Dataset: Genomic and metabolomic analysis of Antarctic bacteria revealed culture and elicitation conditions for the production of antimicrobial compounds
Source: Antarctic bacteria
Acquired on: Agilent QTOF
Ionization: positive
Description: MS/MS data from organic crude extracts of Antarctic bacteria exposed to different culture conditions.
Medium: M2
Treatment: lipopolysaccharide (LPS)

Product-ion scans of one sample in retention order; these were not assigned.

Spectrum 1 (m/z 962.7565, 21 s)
- top: 226.944	90.975
- high: 350.890	278.898	216.921	158.964
- mid: 362.861	352.897	190.041	80.943

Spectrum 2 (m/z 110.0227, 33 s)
- top: 55.934
- high: 53.996
- mid: 76.013	55.040	53.034
- low: 62.012	57.932

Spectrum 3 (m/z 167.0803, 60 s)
- top: 80.033	54.021	53.027
- high: 107.036	66.025
- mid: 81.028	74.000	64.011	63.008	56.038

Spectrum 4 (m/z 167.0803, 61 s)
- top: 81.028	63.008	54.023	53.027
- high: 115.025	80.034	66.020	62.001	56.039	52.006

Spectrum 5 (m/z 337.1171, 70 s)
- top: 65.031
- high: 130.051
- mid: 162.038	121.013	103.042	103.005	93.023	77.029	75.013	66.033

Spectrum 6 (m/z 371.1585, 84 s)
- top: 182.033	169.031	122.002	115.021	103.026	95.025	79.032	77.016	55.038	55.028

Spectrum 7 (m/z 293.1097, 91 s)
- top: 81.012	56.035	55.003	53.025
- high: 106.983	78.013	65.022	63.006	58.045	57.018

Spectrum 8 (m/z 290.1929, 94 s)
- top: 56.035
- high: 69.051	55.039
- mid: 115.024	91.028	82.005	81.010	77.020	53.024	51.008

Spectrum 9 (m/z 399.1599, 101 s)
- top: 181.069	144.044	140.044	136.059	130.065	93.067	91.056	81.070	69.068	55.017

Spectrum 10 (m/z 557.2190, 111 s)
- top: 148.003	109.063
- high: 220.159	195.061	148.040	119.010
- mid: 179.097	155.085	136.071	95.084

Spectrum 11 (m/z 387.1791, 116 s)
- top: 105.057
- high: 79.044	77.029
- mid: 106.060	103.042	91.041	78.032
- low: 93.058	80.049	51.016

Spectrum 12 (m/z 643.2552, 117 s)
- top: 195.041
- high: 282.066	213.057	211.081	206.051	152.058	124.014	118.048	82.068	69.025
